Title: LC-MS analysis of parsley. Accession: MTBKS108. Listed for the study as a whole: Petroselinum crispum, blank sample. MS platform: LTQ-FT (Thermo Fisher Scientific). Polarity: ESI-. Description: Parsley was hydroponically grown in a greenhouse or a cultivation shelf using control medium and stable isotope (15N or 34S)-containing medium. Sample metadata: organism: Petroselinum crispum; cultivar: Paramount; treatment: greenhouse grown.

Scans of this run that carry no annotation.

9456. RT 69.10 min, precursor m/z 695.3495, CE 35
(631.1155, 100); (649.2214, 60); (651.1631, 18); (677.3022, 11); (397.2163, 8); (413.3406, 7); (578.7862, 5); (575.0182, 4); (415.3330, 3); (269.0562, 3)
(320.9608, 3); (605.1397, 3); (675.1234, 3); (578.0645, 3); (399.0408, 2); (509.5253, 2); (563.2194, 2); (484.8368, 2)

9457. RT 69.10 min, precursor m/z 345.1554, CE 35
(183.0940, 100); (281.0363, 74); (327.2804, 65); (161.0440, 48); (301.1653, 44); (299.1295, 12); (309.2481, 10); (285.1176, 9); (113.0959, 8); (159.0367, 8)
(287.0289, 8); (266.7997, 5); (272.8527, 5); (101.0454, 5); (213.1037, 4); (313.0005, 4); (303.3197, 4); (328.1154, 4)

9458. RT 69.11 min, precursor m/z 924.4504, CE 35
(838.3436, 100); (907.2747, 54); (820.2200, 53); (881.5259, 39); (549.4044, 16); (515.5153, 15); (837.3900, 15); (794.6213, 14); (647.6219, 13); (441.2385, 12)
(793.9576, 11); (297.1747, 11); (743.1878, 8); (908.2859, 7); (516.2289, 6); (498.8537, 6); (541.0723, 6); (675.3847, 6)

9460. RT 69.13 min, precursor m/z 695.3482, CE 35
(649.1438, 100); (630.9886, 88); (651.1863, 21); (268.9966, 18); (677.4775, 9); (397.1299, 6); (672.9687, 4); (613.7585, 4); (634.9883, 4); (415.1603, 3)
(545.4709, 3); (663.0829, 3); (646.8273, 3); (253.0705, 2); (241.2161, 2); (576.2935, 2); (537.7119, 2); (445.8014, 2)

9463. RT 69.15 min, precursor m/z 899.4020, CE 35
(821.3503, 100); (865.4498, 11); (734.2537, 11); (811.9254, 2); (855.2808, 2); (864.8000, 1)

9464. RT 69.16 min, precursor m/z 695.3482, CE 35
(650.2729, 100); (652.5559, 24); (632.2297, 22); (398.2948, 12); (678.1481, 11); (653.4481, 8); (598.3915, 7); (634.7516, 7); (464.1677, 7); (201.0592, 7)
(432.3430, 6); (496.2581, 6); (615.5169, 6); (354.3560, 6); (565.4901, 5); (636.2495, 4); (247.2791, 4); (606.5287, 4)

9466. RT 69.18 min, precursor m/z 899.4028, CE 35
(821.3623, 100); (734.3688, 12); (865.3417, 11); (502.1613, 2); (589.1087, 1); (812.1912, 1); (855.5815, 1)

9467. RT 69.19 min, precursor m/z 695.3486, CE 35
(650.1967, 100); (652.2852, 31); (631.9988, 21); (397.2083, 10); (678.6758, 8); (649.1580, 5); (596.3765, 5); (559.3399, 5); (306.2781, 4); (550.6435, 4)
(607.1531, 4); (630.8829, 4); (668.6273, 3); (612.2325, 3); (633.7394, 3); (681.8434, 2); (393.2703, 2); (641.6486, 2)

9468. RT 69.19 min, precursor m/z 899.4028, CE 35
(822.3423, 100); (866.3867, 20); (821.6620, 16); (735.3314, 11); (734.2491, 2); (502.2145, 2); (865.7222, 1)

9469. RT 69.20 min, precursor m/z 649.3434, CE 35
(605.1891, 100); (397.1918, 38); (415.2233, 21); (251.2623, 3); (252.9084, 3); (613.3492, 2); (603.6556, 2); (235.0919, 2); (630.6921, 1); (305.1447, 1)
(631.4540, 1); (595.4535, 1)

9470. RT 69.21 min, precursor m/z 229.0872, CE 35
(174.0002, 100); (211.1374, 5); (214.0503, 3); (185.1832, 3); (167.1803, 2); (183.0287, 2); (201.0191, 2)

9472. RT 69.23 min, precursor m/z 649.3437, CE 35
(605.1760, 100); (397.1353, 45); (415.1685, 24); (253.1893, 4); (631.2261, 2); (287.1069, 1)

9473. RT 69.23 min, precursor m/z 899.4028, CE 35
(822.2829, 100); (866.2138, 9); (735.3083, 7); (856.3420, 3); (734.2492, 2); (502.3393, 1)

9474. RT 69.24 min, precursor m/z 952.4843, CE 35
(865.4485, 100); (934.4727, 85); (847.4250, 57); (325.3050, 42); (908.3696, 27); (821.2943, 23); (561.3032, 16); (308.2139, 11); (544.2250, 9); (587.4372, 9)
(543.4120, 7); (833.5494, 7); (674.3525, 6); (891.5546, 6); (874.1771, 5); (804.3447, 5); (307.2675, 4); (451.3414, 4)

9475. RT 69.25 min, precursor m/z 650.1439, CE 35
(397.1507, 100); (415.1756, 48); (606.2162, 23); (398.1320, 16); (604.3148, 12); (286.9906, 6); (605.1724, 5); (416.2303, 5); (235.1199, 4); (253.2222, 3)
(631.1821, 3); (603.4819, 3); (591.5616, 2); (264.1199, 2); (578.2375, 2); (458.3636, 2); (470.1789, 2); (595.2201, 2)

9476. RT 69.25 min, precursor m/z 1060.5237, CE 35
(1043.3433, 100); (305.9902, 61); (999.4270, 45); (1017.0266, 35); (1014.7039, 31); (932.4574, 19); (374.3253, 17); (1025.3781, 16); (729.1906, 16); (1042.3506, 14)
(307.2684, 13); (1016.1053, 13); (1002.3560, 11); (694.6923, 11); (788.2206, 11); (1007.0450, 10); (914.1921, 10); (950.5344, 9)

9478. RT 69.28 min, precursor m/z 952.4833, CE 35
(865.4033, 100); (934.4915, 79); (847.4377, 71); (325.2955, 47); (908.3755, 29); (543.2927, 23); (561.2535, 13); (821.2519, 9); (891.4392, 9); (308.2501, 7)
(692.2963, 7); (569.2941, 6); (587.3090, 6); (674.1565, 6); (933.8189, 5); (307.3782, 5); (738.5674, 4); (813.4736, 4)

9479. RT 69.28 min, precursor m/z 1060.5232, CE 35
(1042.3303, 100); (306.1452, 92); (998.4243, 91); (1013.8828, 56); (931.2858, 27); (980.1938, 26); (1014.9753, 26); (1024.2135, 25); (888.7838, 15); (588.2515, 14)
(869.3867, 10); (374.1081, 7); (1006.2847, 7); (782.4395, 6); (714.8279, 5); (725.2973, 5); (673.1170, 4); (789.9762, 4)

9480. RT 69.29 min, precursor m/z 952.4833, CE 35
(866.4847, 100); (935.3769, 73); (848.5327, 43); (325.1850, 28); (909.4205, 19); (847.8852, 18); (326.1910, 12); (822.3017, 11); (892.3316, 10); (544.2192, 9)
(308.1805, 8); (865.3481, 7); (875.5014, 7); (543.3864, 6); (693.2425, 6); (478.2650, 4); (804.4364, 4); (721.1053, 3)

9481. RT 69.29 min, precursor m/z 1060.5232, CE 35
(1043.2163, 100); (999.3610, 54); (306.1520, 44); (1025.1938, 41); (1014.8853, 25); (307.1438, 19); (957.1146, 10); (1025.9851, 9); (567.3021, 6); (932.4628, 6)
(969.2659, 4); (1037.6836, 4); (846.8234, 3); (788.5816, 3); (869.6611, 3); (993.5969, 3); (746.2480, 3); (1043.9625, 3)

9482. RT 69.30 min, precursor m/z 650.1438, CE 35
(397.1132, 100); (415.1375, 44); (606.2441, 36); (398.0910, 13); (603.9774, 7); (632.2964, 5); (235.0059, 5); (604.6234, 5); (287.0723, 3); (254.2075, 3)
(582.3272, 3); (253.1887, 3); (251.3155, 2); (631.2961, 2); (564.5068, 2); (305.1473, 2); (416.2389, 2); (457.4657, 2)

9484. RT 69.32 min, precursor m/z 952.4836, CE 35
(866.2678, 100); (935.3782, 65); (848.5922, 38); (325.2589, 26); (847.8825, 23); (909.3630, 20); (326.3438, 12); (543.3804, 10); (934.6403, 9); (561.4509, 7)
(308.1868, 7); (892.4830, 6); (544.2787, 6); (875.4354, 5); (307.1544, 5); (822.5897, 5); (562.3329, 5); (588.2689, 4)

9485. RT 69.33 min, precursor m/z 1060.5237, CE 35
(1042.2096, 100); (998.2615, 76); (306.1341, 73); (1024.3069, 27); (980.1675, 15); (374.0467, 14); (1016.3694, 13); (931.8361, 11); (725.5797, 11); (1013.8126, 10)
(913.8544, 7); (1001.8992, 6); (935.6550, 6); (1006.4319, 6); (667.5817, 5); (998.9836, 4); (869.6252, 4); (1014.6409, 4)

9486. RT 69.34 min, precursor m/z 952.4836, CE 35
(867.4380, 100); (936.3195, 99); (849.3416, 49); (325.1658, 18); (893.4915, 15); (866.3041, 14); (910.3630, 13); (327.2402, 13); (326.2387, 10); (544.6509, 9)
(545.4661, 8); (823.2910, 8); (308.1881, 7); (848.5202, 7); (561.4136, 6); (835.4479, 6); (563.2405, 5); (937.5330, 5)

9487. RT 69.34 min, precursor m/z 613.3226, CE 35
(595.3883, 100); (211.1789, 5); (569.1502, 5); (359.0862, 3); (429.4641, 2); (592.8707, 2); (359.7505, 2); (183.1086, 2); (567.3219, 2); (341.2333, 2)
(497.0985, 2); (401.2154, 2); (245.1483, 1); (517.0023, 1); (551.3702, 1); (539.6467, 1)

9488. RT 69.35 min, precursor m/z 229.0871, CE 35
(174.0450, 100); (211.1245, 5); (185.1585, 3); (214.0958, 3); (183.2028, 1); (201.2187, 1)

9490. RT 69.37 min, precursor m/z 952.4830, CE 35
(867.3741, 100); (936.3757, 74); (849.5508, 46); (910.3004, 26); (325.1470, 18); (326.2298, 13); (544.5076, 9); (327.2911, 8); (545.2320, 7); (848.5851, 7)
(823.2733, 5); (309.2473, 5); (307.2427, 4); (893.5729, 4); (561.6053, 4); (543.5320, 3); (937.6624, 3); (310.1404, 3)

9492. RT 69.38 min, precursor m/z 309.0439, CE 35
(229.1001, 100); (291.2747, 1); (265.1607, 1)

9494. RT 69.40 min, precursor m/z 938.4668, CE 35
(823.4371, 100); (458.3366, 19); (894.3207, 14); (920.3710, 10); (851.3877, 10); (476.2300, 5); (830.9876, 5); (677.6259, 4); (921.6069, 2); (311.1313, 2)
(826.7347, 2); (563.1084, 2); (440.3719, 1); (605.5432, 1); (776.6353, 1)

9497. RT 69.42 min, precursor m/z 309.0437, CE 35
(229.0632, 100); (291.0269, 1); (265.0831, 1)

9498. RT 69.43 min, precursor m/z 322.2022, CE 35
(130.0571, 100); (172.1222, 8); (304.1506, 5); (278.2598, 3); (128.1382, 3); (307.3082, 2); (295.1652, 1)

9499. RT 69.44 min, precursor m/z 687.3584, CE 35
(669.5110, 100); (665.5902, 98); (357.2557, 78); (642.9307, 67); (640.8447, 61); (311.3305, 48); (641.4826, 46); (667.0700, 45); (553.4992, 33); (283.3557, 29)
(386.1875, 28); (537.1302, 27); (560.0807, 24); (622.0394, 24); (256.2863, 22); (420.3520, 21); (563.5761, 21); (544.4138, 20)

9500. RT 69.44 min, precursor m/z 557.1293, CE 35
(513.1080, 100); (510.7714, 3); (471.1440, 2); (348.9064, 2); (520.0572, 2); (539.4204, 2); (440.0649, 1); (529.0883, 1); (495.3290, 1); (428.8409, 1)
(511.4665, 1); (489.2139, 1); (499.5924, 1)

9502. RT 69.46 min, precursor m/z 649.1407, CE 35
(605.2094, 100); (397.1595, 5); (415.4031, 5); (595.3271, 3); (588.4820, 3); (269.0967, 3); (630.0978, 2); (506.1045, 2); (602.9450, 2); (633.5391, 2)
(589.3455, 1); (252.8993, 1); (372.9082, 1); (345.0817, 1)

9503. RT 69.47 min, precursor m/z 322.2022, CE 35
(130.0257, 100); (172.1278, 6); (278.2975, 2); (304.1602, 2); (276.0897, 1); (279.2384, 1); (303.1506, 1)

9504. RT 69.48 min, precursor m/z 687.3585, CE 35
(643.1714, 100); (641.0402, 59); (669.3353, 41); (639.9661, 35); (623.1496, 31); (641.6462, 30); (654.9774, 25); (492.1097, 23); (396.8815, 14); (530.8874, 13)
(672.4249, 13); (539.1332, 13); (647.1042, 13); (525.4847, 12); (357.1066, 10); (600.9380, 10); (678.9819, 10); (405.1036, 9)

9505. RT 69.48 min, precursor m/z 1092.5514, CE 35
(1005.4203, 100); (1074.4923, 95); (987.4746, 81); (1048.4418, 33); (961.4473, 14); (749.5076, 13); (325.2779, 13); (705.3059, 12); (723.1417, 11); (1031.4355, 9)
(854.4493, 8); (706.2409, 5); (688.7373, 5); (944.4535, 5); (767.2665, 5); (973.8373, 4); (351.2636, 3); (672.4501, 3)

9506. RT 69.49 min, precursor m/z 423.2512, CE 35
(255.3061, 100); (185.0836, 1); (379.2169, 1)

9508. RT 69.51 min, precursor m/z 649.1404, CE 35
(605.1633, 100); (415.1741, 5); (397.2413, 5); (595.2955, 4); (602.8075, 4); (631.3497, 3); (603.7680, 3); (458.2250, 2); (541.0437, 2); (588.3503, 1)
(520.2846, 1); (562.3216, 1); (269.2041, 1); (538.3149, 1); (563.4198, 1); (621.5611, 1); (340.2280, 1)

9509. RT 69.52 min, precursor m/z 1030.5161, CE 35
(306.1140, 100); (1012.1836, 52); (986.3901, 14); (968.4393, 11); (774.5903, 8); (899.2913, 7); (435.4961, 6); (824.4381, 5); (527.2493, 4); (854.5464, 4)
(700.3969, 3); (589.4025, 3); (699.3994, 3); (996.2898, 2); (721.1382, 2)

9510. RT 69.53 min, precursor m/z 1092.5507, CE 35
(1005.4271, 100); (1074.3776, 83); (987.3541, 69); (1048.5334, 36); (705.2551, 16); (961.5571, 13); (325.3661, 10); (973.4689, 9); (723.5718, 7); (854.2933, 7)
(1031.4421, 7); (836.4226, 6); (749.3753, 5); (1075.3175, 5); (706.3614, 5); (733.5936, 3); (930.4357, 3); (397.2843, 3)

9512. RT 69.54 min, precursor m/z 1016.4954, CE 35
(306.2157, 100); (972.2690, 18); (702.5702, 16); (709.2491, 12); (897.1053, 10); (592.5721, 6); (853.9298, 6); (837.9022, 5); (833.1201, 5); (720.3936, 5)
(717.3029, 5); (976.7847, 4); (925.9749, 4); (564.3115, 4); (779.3585, 4); (954.3933, 4); (746.5549, 4); (998.2766, 3)

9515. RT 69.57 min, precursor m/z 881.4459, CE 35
(794.3750, 100); (562.2108, 11); (649.2907, 8); (863.3494, 6); (544.3199, 4); (351.3463, 3); (719.3813, 3); (326.1813, 3); (308.0132, 2); (837.3170, 2)
(631.3129, 2); (707.7161, 1); (795.3663, 1); (413.2231, 1); (776.4312, 1)

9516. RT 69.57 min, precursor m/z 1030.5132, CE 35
(306.1020, 100); (1012.2195, 65); (680.8881, 37); (986.4924, 34); (994.4280, 33); (809.1567, 27); (723.4640, 15); (288.3022, 11); (711.5000, 7); (757.2148, 6)
(853.7123, 6); (665.4424, 6); (605.0367, 5); (670.1052, 5); (768.5268, 5); (864.2087, 4); (958.0894, 4); (985.8545, 4)

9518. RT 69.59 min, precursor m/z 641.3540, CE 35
(623.3542, 100); (609.2205, 6); (597.2110, 4); (387.4708, 3); (447.1077, 3); (632.1009, 2); (619.2514, 2); (527.3128, 2); (553.6216, 2); (405.3637, 2)
(545.3259, 2); (400.0660, 1); (379.1743, 1); (595.3190, 1); (307.9056, 1); (569.0683, 1)

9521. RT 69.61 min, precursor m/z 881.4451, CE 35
(794.4197, 100); (649.4126, 9); (562.3046, 9); (863.3598, 7); (719.4051, 3); (631.3336, 3); (544.1590, 3); (795.4020, 2); (326.1726, 2); (308.1733, 2)
(351.2567, 2); (413.3295, 2); (820.5737, 2); (776.4299, 1); (440.2828, 1)

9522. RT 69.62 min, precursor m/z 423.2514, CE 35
(255.2834, 100); (379.1046, 2); (166.8423, 1); (185.0027, 1)

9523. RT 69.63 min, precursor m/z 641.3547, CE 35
(623.3158, 100); (597.2460, 6); (609.2832, 5); (545.4809, 2); (565.3151, 2); (605.3583, 2); (595.4168, 2); (447.1940, 2); (623.9759, 2); (211.0238, 1)
(593.4282, 1); (618.5333, 1); (507.2239, 1); (626.3669, 1); (405.3820, 1)

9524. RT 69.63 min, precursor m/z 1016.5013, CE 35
(306.1334, 100); (998.4489, 50); (972.4590, 49); (685.5739, 28); (736.1071, 16); (997.7085, 10); (754.1077, 10); (834.3793, 10); (893.1361, 7); (845.1028, 4)
(954.4639, 4)

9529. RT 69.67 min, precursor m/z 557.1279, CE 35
(513.2550, 100); (512.4971, 5); (538.3145, 5); (520.9915, 3); (471.0116, 2); (466.9724, 1); (530.2363, 1); (392.2381, 1); (473.2723, 1); (325.1703, 1)
(489.3679, 1); (496.6004, 1)

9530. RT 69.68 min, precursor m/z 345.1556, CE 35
(183.1636, 100); (160.9784, 59); (327.1961, 58); (281.0431, 56); (301.3568, 27); (113.0390, 14); (283.2663, 6); (309.2003, 5); (142.9555, 5); (101.1126, 4)
(285.1637, 4); (264.8377, 4); (159.1813, 4); (328.0737, 3); (148.9754, 3); (255.2275, 3); (260.9093, 3); (302.1476, 2)

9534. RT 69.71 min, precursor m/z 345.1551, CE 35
(183.0115, 100); (327.2968, 67); (281.0052, 57); (160.9992, 55); (301.1396, 35); (113.0499, 11); (309.2765, 9); (100.8819, 9); (257.1912, 8); (267.0656, 7)
(158.9692, 6); (129.0160, 4); (219.1068, 4); (326.1780, 4); (200.9842, 3); (283.3160, 3); (285.3120, 3); (179.0996, 3)

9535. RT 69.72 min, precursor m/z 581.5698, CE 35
(535.1957, 100); (537.1891, 96); (461.2932, 66); (331.1987, 64); (559.3111, 56); (563.3943, 53); (447.2819, 40); (487.2002, 36); (405.0308, 36); (445.2271, 30)
(280.9943, 30); (561.1665, 27); (449.4584, 27); (381.2259, 25); (495.7180, 24); (467.4362, 21); (499.1501, 19); (520.8726, 19)

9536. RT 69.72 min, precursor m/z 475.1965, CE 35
(341.1915, 100); (355.1590, 62); (221.0261, 13); (429.1443, 8); (431.1494, 5); (384.9664, 4); (454.9985, 4); (460.1950, 3); (457.1514, 3); (251.1909, 2)
(415.1193, 2); (277.2146, 2); (439.2466, 2); (458.5010, 2); (387.4492, 2); (266.0681, 1); (437.2198, 1); (323.2180, 1)

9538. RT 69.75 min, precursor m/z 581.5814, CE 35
(537.3744, 100); (509.1415, 42); (534.8770, 35); (563.3661, 34); (461.2205, 27); (513.4167, 19); (481.4704, 18); (433.2807, 18); (331.1340, 17); (430.9354, 16)
(553.5422, 16); (536.1434, 15); (487.8625, 14); (551.4586, 14); (393.2935, 12); (267.0877, 10); (501.8745, 10); (519.4965, 10)

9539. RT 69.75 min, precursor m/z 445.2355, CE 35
(277.2471, 100); (381.0596, 12); (401.4291, 6); (427.2505, 4); (399.2791, 3)

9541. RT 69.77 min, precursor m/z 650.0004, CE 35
(595.3250, 100); (606.3255, 93); (613.1944, 78); (605.4136, 77); (604.6160, 69); (589.3411, 37); (596.5444, 37); (632.3073, 32); (617.2963, 25); (565.4705, 23)
(631.0164, 22); (397.2116, 20); (529.9456, 18); (583.0558, 18); (433.4194, 18); (443.4034, 15); (402.2184, 15); (555.2233, 11)

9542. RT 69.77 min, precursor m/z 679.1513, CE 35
(635.1341, 100); (588.9257, 2); (625.4492, 2); (452.3383, 2); (592.9450, 2); (378.1176, 2); (617.2153, 1); (632.4767, 1); (643.4211, 1); (563.6043, 1)
(389.0350, 1); (623.5717, 1); (471.9954, 1); (455.4371, 1); (420.0436, 1); (633.2714, 1); (624.3849, 1); (656.5997, 1)

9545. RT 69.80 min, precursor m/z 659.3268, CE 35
(627.0328, 100); (641.4680, 39); (612.9127, 26); (640.8431, 14); (457.2153, 14); (583.1914, 14); (531.0665, 13); (587.2300, 12); (369.7830, 10); (494.9622, 9)
(593.1967, 8); (629.3478, 8); (463.2754, 8); (255.2451, 7); (591.3310, 7); (596.0552, 6); (622.6707, 6); (451.4313, 6)

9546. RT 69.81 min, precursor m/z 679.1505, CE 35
(635.1910, 100); (623.5073, 5); (634.1420, 2); (632.8005, 2); (411.0609, 2); (643.4211, 2); (387.3834, 2); (619.5739, 2); (595.3148, 2); (345.2673, 2)
(659.3883, 1); (604.7370, 1); (624.5841, 1); (545.0480, 1); (430.3883, 1); (563.4123, 1); (256.2785, 1)

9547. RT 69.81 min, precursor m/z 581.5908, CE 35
(537.3814, 100); (281.0404, 37); (563.4040, 30); (509.4020, 27); (535.0206, 25); (544.4464, 25); (545.2020, 22); (547.3221, 18); (412.7894, 15); (538.4527, 15)
(564.3229, 14); (493.7007, 14); (561.0605, 14); (443.3853, 14); (169.1217, 14); (399.2473, 13); (558.3434, 12); (380.9982, 12)

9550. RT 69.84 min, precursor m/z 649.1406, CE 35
(606.2248, 100); (595.3352, 18); (604.3762, 16); (613.3290, 14); (590.0927, 9); (614.3910, 7); (307.1161, 5); (634.0887, 5); (631.2703, 4); (567.9133, 4)
(623.0936, 4); (586.1091, 4); (411.2496, 3); (587.3759, 3); (611.0406, 2); (607.4813, 2); (529.3687, 2); (300.2668, 2)

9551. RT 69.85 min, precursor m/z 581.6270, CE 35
(563.2090, 100); (537.2514, 63); (281.0696, 46); (538.1281, 42); (380.9885, 40); (523.2081, 35); (377.0317, 27); (535.2870, 25); (545.2961, 24); (331.1012, 20)
(253.0927, 20); (509.4321, 20); (483.2420, 19); (564.3562, 17); (487.2391, 16); (516.3688, 15); (414.4191, 15); (520.5827, 15)

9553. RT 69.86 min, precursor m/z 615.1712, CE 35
(596.3754, 100); (597.3772, 64); (471.1773, 38); (427.2072, 30); (469.2499, 28); (451.1566, 17); (571.4167, 16); (513.2026, 13); (359.2750, 10); (579.2932, 9)
(553.1612, 7); (509.0871, 6); (425.2143, 6); (448.2897, 6); (307.1775, 5); (349.1052, 5); (594.8003, 5); (531.3296, 4)

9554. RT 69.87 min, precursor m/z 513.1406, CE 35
(349.1055, 100); (163.0090, 55); (469.1529, 39); (495.2703, 21); (445.1433, 19); (466.9637, 15); (492.9108, 14); (385.1766, 11); (335.2454, 8); (186.9314, 8)
(267.0841, 6); (410.8979, 5); (283.3090, 5); (463.0903, 4); (248.2622, 4); (366.8835, 4); (455.4252, 4); (477.3419, 4)

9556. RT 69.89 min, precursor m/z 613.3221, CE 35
(595.4168, 100); (211.1039, 4); (359.2808, 4); (447.2393, 3); (569.3732, 3); (377.3598, 2); (429.4122, 1); (551.4102, 1); (400.9000, 1); (183.1720, 1)

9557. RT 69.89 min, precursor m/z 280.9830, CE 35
(265.1514, 100); (237.2612, 64); (263.0961, 44); (234.9947, 38); (239.1887, 16); (252.9322, 12); (153.1171, 5); (219.1977, 5); (213.1947, 4); (179.0085, 4)
(205.0698, 4); (262.0646, 4); (196.0416, 4); (136.8424, 3); (252.1932, 3); (134.0930, 3); (249.2675, 3); (166.2138, 3)

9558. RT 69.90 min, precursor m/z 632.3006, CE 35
(272.1429, 100); (254.0371, 17); (359.4307, 9); (587.4909, 8); (614.3671, 7); (586.2057, 5); (306.2253, 5); (588.2458, 4); (564.3960, 3); (563.3021, 2)
(544.8951, 2); (209.1678, 2); (544.2043, 2); (434.3154, 1); (536.2371, 1); (512.0113, 1); (473.4188, 1); (556.2260, 1)

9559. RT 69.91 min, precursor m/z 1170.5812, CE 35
(1094.6581, 100); (1108.3916, 90); (1037.6965, 89); (730.3820, 89); (1134.0396, 89); (1080.3806, 88); (1040.1082, 86); (985.3365, 81); (1152.8948, 80); (1139.8879, 80)
(648.4891, 64); (1126.6519, 41); (1041.4324, 38); (682.9065, 35); (1067.6272, 27)

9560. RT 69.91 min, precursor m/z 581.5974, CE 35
(537.3243, 100); (535.1754, 72); (538.1772, 70); (563.5224, 67); (281.1671, 64); (381.0552, 62); (331.1474, 58); (509.1643, 53); (564.3082, 47); (483.2469, 45)
(497.1326, 41); (409.4901, 41); (549.2015, 39); (545.4948, 37); (493.2269, 36); (434.8004, 35); (447.5359, 31); (521.0668, 31)

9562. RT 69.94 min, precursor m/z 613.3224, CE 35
(595.2857, 100); (569.4157, 6); (211.1714, 5); (359.2810, 3); (447.2100, 3); (183.1539, 2); (429.3061, 1); (401.3186, 1); (419.3033, 1)

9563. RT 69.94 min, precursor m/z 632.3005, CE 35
(272.0820, 100); (254.1332, 22); (359.2745, 20); (586.1369, 4); (210.1592, 3); (613.9141, 3); (306.1923, 3); (564.1802, 2); (588.4848, 2); (503.2729, 2)
(596.2498, 1); (179.0907, 1); (450.3325, 1)

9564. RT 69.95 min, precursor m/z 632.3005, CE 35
(272.1548, 100); (273.1901, 50); (605.1436, 27); (360.3652, 20); (615.4095, 16); (254.0207, 13); (587.3415, 12); (255.1628, 10); (617.3041, 6); (504.0346, 6)
(557.3549, 4); (210.0100, 3); (307.0784, 3); (568.6973, 3); (527.1532, 3); (493.5410, 3); (490.4178, 3); (548.9054, 3)

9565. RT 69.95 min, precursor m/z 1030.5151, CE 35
(306.1330, 100); (564.2976, 78); (563.1741, 57); (912.9926, 44); (1013.4487, 30); (997.4481, 27); (307.2761, 20); (723.4738, 9); (431.2157, 5); (432.1269, 4)
(927.5756, 4); (969.8060, 4)
